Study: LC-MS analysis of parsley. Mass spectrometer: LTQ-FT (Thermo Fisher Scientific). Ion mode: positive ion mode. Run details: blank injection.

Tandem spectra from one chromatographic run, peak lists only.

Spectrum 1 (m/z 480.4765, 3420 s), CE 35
230.9325[0.091]
334.0841[0.150]
335.2326[0.092]
339.2953[0.220]
352.1888[0.476]
363.3899[0.154]
367.0027[0.173]
386.4687[0.091]
399.4476[0.138]
406.1695[0.167]
407.1639[0.213]
419.0888[0.190]
420.2299[0.097]
421.2957[0.135]
423.4466[0.252]
434.1403[0.141]
435.3749[0.223]
436.6631[0.096]
444.8850[0.485]
451.3405[0.172]
462.4124[0.951]
463.2163[1.000]

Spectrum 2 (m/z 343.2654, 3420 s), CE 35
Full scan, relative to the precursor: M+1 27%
307.1871[0.053]
325.2380[1.000]

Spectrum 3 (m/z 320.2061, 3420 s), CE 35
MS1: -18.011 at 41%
96.9964[0.129]
98.9974[0.227]
112.9525[0.161]
120.8587[0.083]
127.1165[0.088]
139.1775[0.194]
157.1452[0.188]
167.1072[0.115]
171.0076[0.062]
185.1662[0.206]
195.0438[0.100]
228.7716[0.074]
243.0035[0.305]
244.8067[0.130]
245.9501[0.079]
271.1935[0.078]
273.9165[0.091]
278.9989[0.238]
284.1981[0.408]
284.9737[0.790]
302.1046[1.000]
302.9273[0.969]

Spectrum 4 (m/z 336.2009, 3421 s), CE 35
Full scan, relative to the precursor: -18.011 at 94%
110.8655[0.072]
113.0394[0.100]
114.9993[0.091]
122.9585[0.234]
138.9911[0.049]
159.1693[0.076]
169.0145[0.228]
175.2199[0.047]
189.1131[0.056]
201.0767[0.114]
202.8750[0.045]
251.0834[0.128]
258.9140[0.049]
262.8353[0.062]
282.8862[0.060]
289.8818[0.046]
291.1181[0.053]
301.2923[0.092]
315.3049[0.050]
318.2408[1.000]
319.1796[0.314]
321.0447[0.067]

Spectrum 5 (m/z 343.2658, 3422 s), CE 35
325.1982[1.000]

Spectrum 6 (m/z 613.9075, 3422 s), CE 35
251.3137[0.214]
287.0328[0.248]
293.0554[0.379]
298.3271[0.676]
325.2103[1.000]
337.1505[0.196]
363.3412[0.179]
395.0801[0.533]
439.2975[0.256]
453.1829[0.329]
454.4515[0.144]
469.2260[0.196]
506.5032[0.912]
537.6600[0.300]
539.4082[0.399]
556.2499[0.476]
567.8688[0.992]
569.6899[0.326]
575.9037[0.721]
596.0389[0.311]
597.1277[0.369]

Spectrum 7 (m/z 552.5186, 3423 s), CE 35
225.1329[0.180]
278.2022[0.155]
295.0374[0.328]
337.1205[0.223]
380.2573[0.239]
382.9744[0.277]
392.0117[0.280]
423.4845[0.185]
431.1899[0.222]
437.0508[0.358]
492.8958[0.581]
494.2773[0.239]
505.9736[0.223]
508.6588[0.677]
517.5621[0.409]
520.3447[0.211]
523.8069[0.237]
525.7373[0.275]
534.5861[1.000]
535.4998[0.859]
537.7713[0.679]
538.7266[0.245]

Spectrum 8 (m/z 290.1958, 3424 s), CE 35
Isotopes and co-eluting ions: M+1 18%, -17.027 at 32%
110.8900[0.075]
113.0271[0.066]
169.0437[0.129]
227.0412[0.196]
230.9020[0.054]
241.2320[0.059]
244.0773[0.078]
249.0431[0.055]
255.1083[0.163]
273.0992[1.000]

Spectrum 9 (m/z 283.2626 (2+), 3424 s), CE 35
80.9318[0.046]
95.0562[0.238]
96.9903[0.051]
109.0003[0.158]
111.0971[0.040]
121.1238[0.069]
122.9902[0.142]
135.0559[0.255]
137.0956[0.064]
149.0622[0.080]
163.0901[0.053]
165.0849[0.076]
177.0040[0.052]
191.2039[0.084]
199.0731[0.047]
223.0673[0.070]
236.9633[0.077]
241.2478[0.049]
247.2228[0.497]
265.1600[1.000]
266.4050[0.046]
267.1636[0.077]

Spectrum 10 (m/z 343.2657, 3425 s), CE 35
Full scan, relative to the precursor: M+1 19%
307.2573[0.042]
325.1985[1.000]

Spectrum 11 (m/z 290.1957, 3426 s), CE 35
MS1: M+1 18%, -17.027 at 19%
137.1153[0.045]
168.8780[0.226]
176.9742[0.049]
185.2060[0.097]
215.1443[0.067]
226.9297[0.180]
240.8363[0.070]
243.7928[0.121]
248.9713[0.114]
255.0618[0.149]
261.9893[0.044]
273.2529[1.000]
281.9509[0.069]

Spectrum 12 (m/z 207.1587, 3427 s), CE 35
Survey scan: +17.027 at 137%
89.0201[0.216]
133.0368[0.495]
144.9863[0.340]
150.9804[1.000]
189.1031[0.072]

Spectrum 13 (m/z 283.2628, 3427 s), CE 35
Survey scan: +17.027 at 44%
82.9427[0.053]
94.9751[0.113]
108.9766[0.100]
110.9053[0.077]
121.0927[0.107]
123.0950[0.149]
135.0631[0.221]
148.9966[0.126]
151.0663[0.055]
155.1073[0.066]
163.1795[0.057]
177.0621[0.054]
180.9933[0.055]
191.0951[0.056]
225.0764[0.064]
237.0395[0.046]
239.0644[0.100]
242.0988[0.059]
247.2288[0.400]
265.2189[1.000]
266.9858[0.069]

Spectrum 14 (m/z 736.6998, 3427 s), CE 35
328.9380[0.386]
394.4622[0.195]
425.2927[0.114]
469.2980[0.306]
555.9199[0.189]
654.8896[0.090]
662.0692[0.219]
678.9764[0.838]
692.5389[0.169]
700.2354[0.211]
716.3790[0.126]
719.1401[1.000]
724.8089[0.374]
727.1458[0.312]

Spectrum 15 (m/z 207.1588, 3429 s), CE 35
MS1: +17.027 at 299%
88.9849[0.259]
132.9565[0.602]
145.0512[0.365]
151.0748[1.000]
189.2134[0.083]

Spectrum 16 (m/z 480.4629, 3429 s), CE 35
156.9707[0.147]
227.0360[0.183]
238.7358[0.144]
266.1463[0.131]
292.8954[0.152]
294.9406[0.228]
310.9823[0.153]
337.1868[0.156]
361.4072[0.266]
393.4418[0.345]
396.1534[0.248]
418.4932[0.208]
420.4369[0.191]
423.1797[0.356]
434.1445[0.358]
437.4513[0.375]
438.8535[0.194]
439.8544[0.230]
444.3827[1.000]
462.5109[0.889]
463.1939[0.622]
471.5075[0.214]

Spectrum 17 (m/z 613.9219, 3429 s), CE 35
266.9574[0.832]
353.0588[0.379]
354.2277[0.153]
356.1151[0.112]
359.1138[0.596]
366.2266[0.511]
383.2670[0.140]
415.7557[0.771]
443.4161[0.167]
449.3737[0.180]
465.2695[0.420]
525.2650[0.249]
553.3988[0.130]
555.4039[0.343]
568.2976[0.153]
572.1177[0.331]
578.2972[1.000]
584.5875[0.181]
595.9894[0.474]
596.7243[0.291]

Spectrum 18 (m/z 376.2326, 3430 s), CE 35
130.9093[0.080]
139.1333[0.081]
147.0670[0.135]
156.9982[0.096]
167.1045[0.089]
169.1714[0.116]
171.0630[0.086]
179.0563[0.084]
183.0969[0.165]
185.0598[0.099]
195.0787[0.111]
223.0869[0.130]
255.2860[0.107]
267.1326[0.239]
278.9317[0.112]
312.9157[0.233]
327.2039[0.265]
334.8611[0.364]
340.0936[0.182]
340.9582[0.834]
358.2897[0.570]
359.0623[1.000]

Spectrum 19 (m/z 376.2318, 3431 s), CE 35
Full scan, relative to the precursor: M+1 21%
141.0274[0.090]
157.0899[0.083]
182.9702[0.106]
194.8391[0.217]
205.1896[0.151]
227.1066[0.088]
238.9712[0.131]
259.2295[0.183]
292.1609[0.086]
308.8798[0.158]
313.0657[0.186]
317.1726[0.180]
327.0687[0.381]
330.2737[0.205]
331.1112[0.120]
332.9310[0.108]
334.7336[0.275]
345.2291[0.156]
351.2049[0.104]
357.7374[0.315]
358.3857[0.778]
359.0338[1.000]

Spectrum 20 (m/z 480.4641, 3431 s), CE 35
149.1759[0.191]
158.9621[0.099]
229.9486[0.104]
282.2949[0.292]
293.1339[0.111]
294.2004[0.093]
311.1017[0.109]
321.1679[0.097]
347.0851[0.138]
350.2201[0.392]
367.4002[0.111]
379.0720[0.138]
381.0312[0.194]
392.7558[0.136]
401.1277[0.093]
421.8684[0.118]
423.1299[0.316]
434.1922[0.285]
435.1304[0.286]
444.3396[0.262]
462.3949[1.000]
463.4465[0.427]

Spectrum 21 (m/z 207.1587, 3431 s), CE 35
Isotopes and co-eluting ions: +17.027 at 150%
88.9701[0.172]
133.0089[0.491]
145.1264[0.282]
151.0557[1.000]
189.2036[0.062]

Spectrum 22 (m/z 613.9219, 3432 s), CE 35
251.2578[0.411]
253.1531[0.366]
265.2356[0.542]
268.1353[0.569]
295.1198[0.479]
443.8760[0.259]
455.4373[0.296]
479.0515[0.265]
481.0639[0.386]
484.7708[0.281]
499.5023[0.451]
509.1837[0.523]
514.3530[0.410]
526.4356[0.267]
533.4717[0.337]
535.3085[0.317]
539.4280[0.479]
561.6454[0.401]
567.8973[0.270]
580.4637[0.273]
590.4625[0.515]
595.5871[1.000]

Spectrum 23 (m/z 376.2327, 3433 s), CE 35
138.9449[0.066]
140.9359[0.046]
182.8370[0.093]
213.2721[0.071]
222.8532[0.053]
229.1670[0.064]
237.8849[0.042]
270.8369[0.047]
292.7618[0.087]
300.2233[0.046]
313.2940[0.135]
317.1051[0.066]
323.2652[0.054]
326.8997[0.102]
331.7225[0.042]
340.9654[1.000]
345.1917[0.046]
357.1410[0.130]
358.4235[0.941]
359.2154[0.235]

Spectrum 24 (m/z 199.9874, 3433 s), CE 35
158.9015[1.000]

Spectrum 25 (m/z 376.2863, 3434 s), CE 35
111.0128[0.056]
119.0495[0.053]
150.9408[0.104]
155.0906[0.112]
157.1476[0.041]
173.8653[0.041]
247.0280[0.094]
250.9548[0.053]
265.1497[0.043]
269.3316[0.059]
272.7754[0.043]
284.8954[0.126]
298.9335[0.151]
300.3310[0.051]
312.7102[0.073]
327.1061[0.309]
330.0645[0.045]
330.9365[0.180]
340.8686[1.000]
344.9674[0.065]
358.2136[0.633]
359.0424[0.779]

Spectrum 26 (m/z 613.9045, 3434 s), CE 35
211.1773[0.214]
309.1424[0.259]
315.3106[0.315]
357.3336[0.354]
370.1657[0.288]
397.3767[0.161]
408.2914[0.306]
421.3953[0.457]
455.5093[0.136]
481.4461[0.446]
486.3129[0.135]
524.3874[0.201]
525.3724[0.405]
550.2532[0.293]
555.2989[0.174]
588.7302[0.192]
595.1193[1.000]
595.9217[0.354]
604.5853[0.479]

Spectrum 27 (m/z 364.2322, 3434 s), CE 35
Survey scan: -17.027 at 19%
114.9712[0.124]
139.0298[0.151]
152.9512[0.050]
195.9273[0.066]
203.9460[0.061]
207.1597[0.082]
234.1635[0.116]
281.3276[0.061]
284.9373[0.060]
300.9810[0.046]
302.1674[0.053]
304.3495[0.170]
306.1991[0.051]
318.1450[0.060]
319.0571[0.137]
322.3076[0.257]
328.2841[0.172]
330.0746[0.081]
339.2351[0.057]
346.3156[1.000]
347.3875[0.258]
354.8149[0.240]

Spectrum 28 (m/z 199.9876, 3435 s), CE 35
158.9071[1.000]

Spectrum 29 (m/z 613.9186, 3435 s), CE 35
197.0187[0.400]
239.0591[0.362]
266.9630[0.279]
284.0158[0.719]
287.2190[0.345]
287.8315[0.679]
329.0281[0.355]
367.1241[0.661]
419.4547[0.429]
468.5673[0.364]
477.5670[0.523]
481.6765[0.272]
495.3773[1.000]
537.8976[0.366]
552.0677[0.316]
553.4025[0.963]
554.5556[0.578]
555.4838[0.452]
567.9056[0.299]
578.1977[0.797]
595.2266[0.638]
595.9396[0.388]

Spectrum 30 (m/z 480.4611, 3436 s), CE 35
141.1352[0.113]
179.1691[0.178]
201.1174[0.096]
225.0939[0.153]
232.0370[0.094]
237.0426[0.129]
251.1003[0.120]
283.9993[0.164]
295.1389[0.204]
307.1906[0.277]
327.0422[0.142]
373.0763[0.588]
391.2296[0.164]
407.2622[0.122]
423.3029[0.149]
434.1343[0.277]
436.4192[0.107]
444.1200[0.337]
444.9996[0.269]
462.3033[1.000]
463.2357[0.682]
471.7768[0.547]

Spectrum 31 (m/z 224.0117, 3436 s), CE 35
153.0341[0.042]
182.9672[1.000]
200.8764[0.057]
205.9886[0.054]
206.9930[0.592]
208.1121[0.311]

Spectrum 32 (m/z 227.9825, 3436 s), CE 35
170.1480[0.053]
186.9446[1.000]
193.2323[0.051]
209.1100[0.138]
210.0721[0.145]
211.1544[0.149]

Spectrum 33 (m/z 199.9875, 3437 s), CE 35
158.8779[1.000]
183.0819[0.052]

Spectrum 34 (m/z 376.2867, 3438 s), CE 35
112.9807[0.046]
123.1456[0.125]
140.8937[0.062]
155.1358[0.055]
165.0691[0.088]
194.8892[0.080]
266.7106[0.104]
313.2843[0.048]
316.7000[0.159]
318.3399[0.062]
323.0769[0.120]
327.2148[0.226]
331.0036[0.089]
331.9758[0.052]
334.2456[0.068]
334.9919[0.080]
340.3745[0.090]
341.1671[0.421]
346.3442[0.042]
347.7877[0.108]
358.1867[1.000]
359.0554[0.869]

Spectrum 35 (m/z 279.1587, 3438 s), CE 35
99.1055[0.132]
109.0363[0.113]
121.0389[0.115]
124.9559[0.163]
134.9506[0.158]
148.9647[0.760]
151.1595[0.151]
167.0434[0.128]
177.0333[0.090]
193.0721[0.152]
219.2391[0.217]
221.1524[0.366]
233.1666[0.132]
235.0096[0.550]
237.0581[0.199]
238.0022[0.121]
243.1971[0.151]
251.0848[0.123]
253.0630[0.095]
261.2271[1.000]
263.1811[0.176]
272.9964[0.180]

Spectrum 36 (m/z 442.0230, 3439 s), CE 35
183.1200[0.145]
191.1555[0.265]
209.0942[0.164]
243.9800[0.136]
281.9140[0.206]
293.1644[0.189]
294.1506[0.174]
313.1440[0.204]
327.2340[0.314]
337.0231[0.328]
338.3378[0.128]
353.3112[0.123]
365.3399[0.363]
368.1371[0.931]
383.3374[0.201]
392.9033[0.164]
401.3351[0.369]
406.0733[0.174]
408.2870[0.219]
423.6670[1.000]
424.4042[0.212]
425.5233[0.313]

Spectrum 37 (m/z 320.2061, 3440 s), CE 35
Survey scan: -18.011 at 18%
97.1255[0.109]
112.9877[0.116]
123.0738[0.218]
127.0652[0.113]
152.9279[0.070]
157.0668[0.076]
167.0211[0.138]
185.1324[0.068]
193.0397[0.051]
235.1227[0.117]
243.0036[0.067]
257.1186[0.073]
267.2072[0.110]
271.0448[0.149]
274.0523[0.095]
278.9383[0.253]
284.0272[0.090]
284.7571[0.633]
292.1892[0.064]
299.0264[0.081]
301.9487[0.564]
302.9014[1.000]

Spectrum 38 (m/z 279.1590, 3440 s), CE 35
95.0407[0.085]
138.9335[0.048]
149.0399[0.387]
166.9218[0.184]
191.0906[0.075]
193.0064[0.232]
204.8735[1.000]
206.9002[0.086]
208.9725[0.042]
221.1891[0.335]
233.2121[0.066]
235.0403[0.156]
237.1987[0.090]
237.9988[0.058]
243.1789[0.156]
251.2762[0.043]
261.2094[0.612]
263.3018[0.070]

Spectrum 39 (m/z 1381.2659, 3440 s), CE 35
1353.7059[1.000]
1362.6238[0.666]

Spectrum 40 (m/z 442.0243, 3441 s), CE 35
181.1568[0.089]
266.9923[0.143]
269.2591[0.204]
283.2800[0.274]
309.2528[0.169]
323.2933[0.130]
333.7595[0.158]
342.0901[0.234]
353.3044[0.238]
363.1699[0.085]
381.2881[0.387]
382.3528[0.170]
396.3465[0.108]
401.0205[0.175]
405.2452[0.187]
412.3719[0.307]
413.2842[0.166]
416.1176[0.182]
423.2445[0.465]
424.2916[1.000]
425.1149[0.350]
432.5160[0.091]

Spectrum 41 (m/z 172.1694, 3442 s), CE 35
71.9600[0.070]
88.0158[0.065]
89.0374[0.361]
90.0896[0.095]
111.0998[0.054]
112.0661[0.058]
115.9775[0.446]
125.9760[0.059]
130.9503[1.000]
154.0350[0.454]
155.0074[0.198]

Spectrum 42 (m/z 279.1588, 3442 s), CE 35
94.8992[0.067]
133.0571[0.085]
147.1391[0.044]
148.9744[0.289]
161.1042[0.047]
167.0440[0.172]
175.0078[0.070]
176.9996[0.041]
191.2271[0.044]
193.0687[0.098]
201.1196[0.081]
203.2054[0.097]
204.8022[1.000]
219.0502[0.151]
221.1344[0.455]
233.1710[0.123]
235.0516[0.180]
237.2530[0.076]
251.0282[0.085]
261.0984[0.364]
261.7636[0.048]
263.0643[0.205]

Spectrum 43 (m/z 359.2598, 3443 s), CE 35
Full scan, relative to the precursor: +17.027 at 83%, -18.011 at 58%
270.7715[0.063]
282.1235[0.052]
298.3107[0.673]
299.0733[0.046]
313.2872[0.129]
317.7024[0.052]
323.3980[0.149]
327.0841[0.051]
330.7768[0.049]
341.1601[1.000]
342.3259[0.182]

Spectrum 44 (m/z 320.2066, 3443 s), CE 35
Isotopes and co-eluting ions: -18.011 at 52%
94.9579[0.094]
96.8872[0.067]
98.8558[0.114]
112.8591[0.095]
122.9580[0.102]
124.9299[0.046]
127.0977[0.076]
139.0054[0.100]
153.0093[0.048]
169.0432[0.073]
178.9894[0.046]
185.0189[0.136]
243.1498[0.136]
244.8256[0.304]
256.8735[0.074]
260.2150[0.069]
271.1059[0.109]
278.9114[0.176]
283.7197[0.083]
285.1583[0.451]
302.0537[0.549]
302.9555[1.000]

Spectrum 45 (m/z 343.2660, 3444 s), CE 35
325.2137[1.000]

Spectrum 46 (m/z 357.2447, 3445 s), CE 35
321.1691[0.122]
339.2421[1.000]

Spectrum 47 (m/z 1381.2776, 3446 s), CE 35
1303.2194[1.000]

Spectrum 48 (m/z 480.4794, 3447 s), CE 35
235.2584[0.132]
258.9206[0.100]
309.3293[0.083]
329.1260[0.074]
334.2579[0.079]
335.2360[0.155]
378.7962[0.163]
393.2041[0.176]
394.3384[0.151]
399.2849[0.201]
408.1876[0.091]
420.2133[0.225]
423.0354[0.267]
428.1791[0.103]
434.9547[0.209]
444.0133[0.291]
445.2476[0.313]
449.7068[0.156]
459.5114[0.188]
462.2801[1.000]
463.2270[0.114]
471.9798[0.185]

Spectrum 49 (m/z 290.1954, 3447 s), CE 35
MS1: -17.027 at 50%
151.1583[0.050]
184.9833[0.106]
226.9762[0.276]
228.1866[0.041]
230.2428[0.048]
243.7788[0.042]
245.2723[0.091]
249.0917[0.071]
259.3278[0.048]
272.3412[0.639]
273.0871[1.000]

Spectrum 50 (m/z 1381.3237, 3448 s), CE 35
1337.7306[1.000]

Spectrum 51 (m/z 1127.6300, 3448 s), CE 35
949.4247[1.000]
1108.3267[0.477]

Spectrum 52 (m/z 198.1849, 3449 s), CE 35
67.0124[0.158]
68.9772[0.425]
72.0324[0.218]
78.9992[0.213]
81.0641[0.516]
82.9970[0.773]
85.9843[0.253]
92.9794[0.336]
94.9987[0.479]
97.0022[1.000]
100.0553[0.255]
107.0004[0.565]
109.0298[0.127]
111.0507[0.323]
114.0806[0.318]
121.0181[0.551]
124.1504[0.160]
125.0922[0.240]
128.1042[0.181]
156.1701[0.127]
163.0657[0.120]
180.1565[0.241]

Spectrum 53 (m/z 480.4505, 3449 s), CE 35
138.9046[0.092]
145.0594[0.113]
169.0168[0.184]
253.0864[0.082]
336.9267[0.182]
351.3845[0.078]
401.1847[0.082]
406.4574[0.080]
407.3056[0.107]
409.2989[0.095]
418.1012[0.090]
423.4234[0.298]
431.3525[0.078]
434.0598[0.096]
437.3778[0.196]
438.8873[0.153]
444.6860[0.210]
445.3459[0.114]
450.8281[0.129]
462.3087[1.000]
463.2701[0.721]
464.1094[0.078]

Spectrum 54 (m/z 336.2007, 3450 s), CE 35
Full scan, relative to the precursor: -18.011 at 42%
97.0315[0.055]
100.8553[0.082]
122.9539[0.396]
125.0490[0.086]
143.0071[0.088]
153.1896[0.058]
162.0125[0.060]
169.0154[0.168]
209.0975[0.083]
213.0859[0.068]
235.2169[0.066]
244.0502[0.060]
251.2293[0.259]
260.2477[0.058]
261.1564[0.182]
276.2956[0.120]
290.1198[0.066]
291.0808[0.137]
292.2649[0.061]
295.1398[0.112]
318.2882[1.000]
319.0464[0.427]

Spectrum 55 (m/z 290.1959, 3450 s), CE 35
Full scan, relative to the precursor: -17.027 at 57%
163.1304[0.040]
177.2030[0.047]
215.0137[0.042]
226.9763[0.110]
249.0207[0.156]
254.9683[0.143]
262.2097[0.043]
273.1008[1.000]

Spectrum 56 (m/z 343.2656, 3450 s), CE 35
307.2173[0.043]
325.2311[1.000]

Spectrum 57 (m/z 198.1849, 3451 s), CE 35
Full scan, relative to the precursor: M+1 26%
66.9391[0.167]
68.9772[0.571]
70.9205[0.132]
72.0093[0.202]
78.9741[0.182]
81.0153[0.541]
82.9124[0.998]
86.0151[0.220]
93.0252[0.409]
94.9951[0.395]
96.8612[1.000]
99.9438[0.301]
106.9726[0.544]
109.0681[0.143]
111.0417[0.272]
113.9816[0.283]
121.0033[0.501]
124.9686[0.260]
128.0274[0.293]
135.0788[0.146]
163.1085[0.185]
180.1487[0.250]

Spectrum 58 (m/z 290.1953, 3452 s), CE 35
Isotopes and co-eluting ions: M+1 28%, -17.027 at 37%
123.1009[0.046]
168.9891[0.123]
176.1881[0.045]
184.8679[0.048]
226.8263[0.268]
249.1261[0.106]
255.2565[0.135]
259.2952[0.056]
272.1699[0.382]
273.0414[1.000]

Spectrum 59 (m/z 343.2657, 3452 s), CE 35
325.2330[1.000]

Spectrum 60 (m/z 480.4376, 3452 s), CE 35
263.7434[0.341]
267.0560[0.222]
273.0692[0.214]
295.1075[0.277]
297.3080[0.253]
308.8483[0.575]
319.2067[0.235]
336.8784[0.295]
339.1062[0.222]
367.3441[0.571]
379.1549[0.217]
408.4613[0.522]
420.4868[0.233]
421.4293[0.883]
422.7170[0.263]
434.4060[0.284]
442.8229[0.453]
444.2824[0.596]
448.3448[0.288]
459.7394[0.234]
462.2469[1.000]
463.0964[0.740]

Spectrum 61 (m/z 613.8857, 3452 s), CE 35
225.1848[0.281]
279.0893[0.103]
297.3099[0.103]
349.4159[0.176]
353.4080[0.112]
367.2593[0.167]
372.0402[0.121]
382.2782[0.265]
453.4764[0.176]
476.4445[0.199]
481.1547[0.158]
497.6863[0.176]
499.1389[0.144]
513.7126[1.000]
525.3343[0.495]
539.3403[0.282]
541.5239[0.242]
568.8121[0.221]
581.1516[0.130]
596.2200[0.595]
597.0368[0.581]
597.7224[0.189]

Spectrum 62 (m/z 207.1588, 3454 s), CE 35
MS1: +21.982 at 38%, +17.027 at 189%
88.9951[0.172]
133.0370[0.393]
145.0628[0.306]
151.0681[1.000]
189.0998[0.067]

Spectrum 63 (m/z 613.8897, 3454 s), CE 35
264.9647[0.261]
270.1590[0.166]
327.2457[0.150]
377.2471[0.341]
398.0933[0.353]
423.1404[0.198]
440.5191[0.287]
466.3308[0.438]
469.1996[0.303]
481.1445[0.211]
493.6036[0.190]
509.2466[0.312]
512.3481[0.431]
523.3522[0.749]
539.4290[0.166]
553.4033[0.436]
555.1760[0.262]
567.0472[0.197]
567.6735[0.166]
583.6300[0.405]
595.4653[1.000]
597.6274[0.293]
